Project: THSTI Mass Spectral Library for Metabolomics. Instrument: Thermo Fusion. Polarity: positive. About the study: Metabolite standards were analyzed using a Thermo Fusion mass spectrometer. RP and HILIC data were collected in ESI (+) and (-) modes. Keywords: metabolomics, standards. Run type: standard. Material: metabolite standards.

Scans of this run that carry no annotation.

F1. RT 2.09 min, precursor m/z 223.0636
209.013 [100] | 173.527 [62] | 173.518 [34] | 143.199 [21] | 137.884 [19] | 174.919 [19] | 53.733 [18]

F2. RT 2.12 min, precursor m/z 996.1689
97.029 [100] | 233.067 [79] | 137.046 [38] | 123.056 [10] | 136.062 [7] | 983.686 [5] | 222.168 [5] | 797.241 [5] | 195.994 [5] | 234.797 [5] | 158.866 [5] | 103.049 [4] | 306.197 [4] | 116.994 [4] | 66.039 [4]

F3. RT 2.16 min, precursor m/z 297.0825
283.031 [100] | 267.001 [33] | 91.058 [12] | 51.905 [6] | 223.839 [5]

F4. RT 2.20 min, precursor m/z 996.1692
97.029 [100] | 233.069 [63] | 203.818 [58] | 66.035 [56] | 477.752 [56] | 527.521 [53] | 198.891 [53] | 235.015 [51] | 314.772 [50] | 151.835 [48] | 709.688 [47]

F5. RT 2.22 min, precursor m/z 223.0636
209.013 [100] | 91.058 [27] | 207.034 [26] | 91.897 [23] | 60.975 [22]

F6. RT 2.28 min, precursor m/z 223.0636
91.058 [100] | 170.789 [79] | 132.960 [77] | 203.826 [73] | 112.876 [68] | 113.058 [62]

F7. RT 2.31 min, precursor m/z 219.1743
173.527 [100] | 173.517 [51] | 219.176 [10] | 203.145 [7] | 61.959 [5] | 213.334 [5]

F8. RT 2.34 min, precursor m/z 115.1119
91.058 [100] | 95.017 [19] | 81.001 [17] | 90.948 [9] | 96.996 [7] | 83.050 [6] | 92.058 [6] | 93.037 [5] | 58.078 [5] | 68.896 [4]

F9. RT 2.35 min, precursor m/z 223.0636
173.523 [100] | 209.013 [72] | 194.322 [21] | 65.861 [20] | 119.813 [19] | 85.978 [16] | 137.686 [15] | 52.111 [15] | 55.983 [15] | 100.482 [14] | 57.612 [14]

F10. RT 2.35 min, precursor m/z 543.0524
97.029 [100] | 137.047 [49] | 233.069 [10] | 431.006 [9] | 161.104 [9] | 367.923 [9] | 455.779 [8] | 172.205 [7] | 308.321 [7]

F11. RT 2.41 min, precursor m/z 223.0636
209.013 [100] | 132.047 [24] | 96.984 [19] | 158.156 [19]

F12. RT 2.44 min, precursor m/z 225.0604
173.523 [100] | 57.134 [6] | 58.898 [6] | 219.635 [6] | 152.544 [6] | 190.358 [6] | 61.270 [6] | 89.410 [5] | 95.452 [5] | 55.791 [5] | 50.326 [5] | 64.705 [5]

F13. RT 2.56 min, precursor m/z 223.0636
209.014 [100] | 184.204 [25] | 212.865 [23] | 163.847 [22] | 70.075 [22] | 62.975 [20] | 211.091 [20] | 73.957 [19]

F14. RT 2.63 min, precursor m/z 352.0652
156.052 [100] | 114.031 [48] | 139.026 [8] | 236.257 [6] | 152.851 [6] | 290.826 [5] | 209.776 [5] | 88.059 [5] | 63.896 [5]

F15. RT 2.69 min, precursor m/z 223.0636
209.013 [100] | 135.089 [30] | 94.096 [26] | 102.900 [25]

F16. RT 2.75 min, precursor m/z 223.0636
209.012 [100] | 161.827 [15] | 200.101 [14] | 85.079 [13]

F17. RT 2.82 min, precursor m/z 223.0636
209.013 [100] | 191.116 [22] | 211.059 [21] | 65.083 [20] | 146.877 [19]

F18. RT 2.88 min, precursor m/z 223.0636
209.014 [100] | 209.003 [22] | 118.898 [19] | 50.005 [18]

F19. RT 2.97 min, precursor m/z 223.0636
209.013 [100] | 121.056 [19] | 192.145 [17] | 189.955 [15]

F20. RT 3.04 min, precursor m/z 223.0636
209.014 [100] | 173.522 [87] | 61.007 [18] | 107.456 [16] | 105.480 [16] | 55.913 [16] | 99.611 [16]

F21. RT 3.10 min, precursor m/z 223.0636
209.014 [100] | 91.058 [31] | 59.907 [21] | 123.948 [21]

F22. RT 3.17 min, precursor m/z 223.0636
209.013 [100] | 76.942 [22] | 180.817 [21] | 71.997 [21] | 152.902 [21] | 96.111 [20]

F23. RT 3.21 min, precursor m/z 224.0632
173.524 [100] | 103.736 [15] | 72.716 [14] | 93.205 [14] | 80.520 [14] | 72.658 [14] | 71.852 [13] | 55.430 [13]

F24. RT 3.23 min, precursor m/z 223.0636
173.523 [100] | 209.013 [80] | 195.583 [19] | 108.361 [18] | 69.122 [18] | 66.128 [17] | 163.831 [17] | 123.783 [17] | 51.224 [16] | 96.394 [16] | 52.556 [15] | 55.272 [14]

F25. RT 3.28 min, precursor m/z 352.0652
173.525 [100] | 156.052 [19] | 173.516 [18] | 100.899 [6] | 142.718 [5] | 218.740 [5] | 338.369 [5] | 155.255 [5]

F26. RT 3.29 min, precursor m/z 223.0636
209.013 [100] | 90.872 [22] | 178.950 [22] | 70.029 [19] | 77.991 [18]

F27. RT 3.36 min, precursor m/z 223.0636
173.519 [100] | 209.013 [28] | 173.529 [26] | 155.522 [9] | 92.540 [8] | 123.952 [8] | 62.755 [8] | 55.783 [8] | 87.937 [7]

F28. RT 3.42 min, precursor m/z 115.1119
91.058 [100] | 95.017 [24] | 90.949 [21] | 96.996 [18] | 81.001 [9] | 95.014 [6] | 92.058 [6] | 108.959 [5] | 70.056 [5] | 81.088 [5]

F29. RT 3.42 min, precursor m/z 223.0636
173.521 [100] | 209.013 [63] | 159.346 [18] | 138.510 [16] | 63.263 [15] | 68.740 [14] | 55.049 [14] | 73.176 [14] | 81.643 [14] | 78.186 [13] | 57.788 [13] | 65.414 [12]

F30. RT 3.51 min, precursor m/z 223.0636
209.013 [100] | 133.161 [44] | 57.076 [43] | 154.834 [42] | 92.857 [41] | 60.936 [39] | 56.992 [38] | 62.055 [38] | 83.988 [37]

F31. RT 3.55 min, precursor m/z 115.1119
91.058 [100] | 90.948 [24] | 96.996 [12] | 81.001 [8] | 92.058 [8] | 95.016 [7] | 113.096 [5]

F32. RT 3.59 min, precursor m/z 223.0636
209.013 [100] | 91.058 [23] | 158.162 [22] | 84.085 [21] | 69.080 [18]

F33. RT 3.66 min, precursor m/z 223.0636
209.013 [100] | 96.911 [55] | 137.042 [47] | 154.033 [44] | 221.265 [43] | 86.083 [40]

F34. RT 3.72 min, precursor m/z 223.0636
209.013 [100] | 144.074 [82] | 152.909 [79] | 53.926 [75] | 61.049 [70] | 52.908 [65]

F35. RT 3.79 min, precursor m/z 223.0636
209.014 [100] | 199.084 [22] | 148.039 [22] | 72.051 [21]

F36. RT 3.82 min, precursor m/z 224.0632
173.522 [100] | 63.339 [11] | 108.305 [11] | 104.642 [10] | 56.013 [10] | 81.497 [10] | 82.912 [10] | 50.609 [10] | 84.531 [9] | 119.164 [9]

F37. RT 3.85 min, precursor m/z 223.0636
209.013 [100] | 70.921 [25] | 82.981 [25] | 128.850 [24] | 149.012 [24] | 138.047 [22] | 182.080 [22]

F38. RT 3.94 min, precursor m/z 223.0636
209.013 [100] | 53.937 [46] | 125.911 [43] | 77.055 [43]

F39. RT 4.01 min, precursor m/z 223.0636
173.522 [100] | 209.013 [31] | 64.164 [18] | 105.577 [17] | 66.702 [16] | 150.627 [16] | 51.950 [15] | 114.997 [15] | 52.822 [15] | 53.521 [14] | 155.565 [14] | 66.270 [14]

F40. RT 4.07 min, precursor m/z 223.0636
209.012 [100] | 111.108 [45] | 148.021 [44] | 88.045 [39]
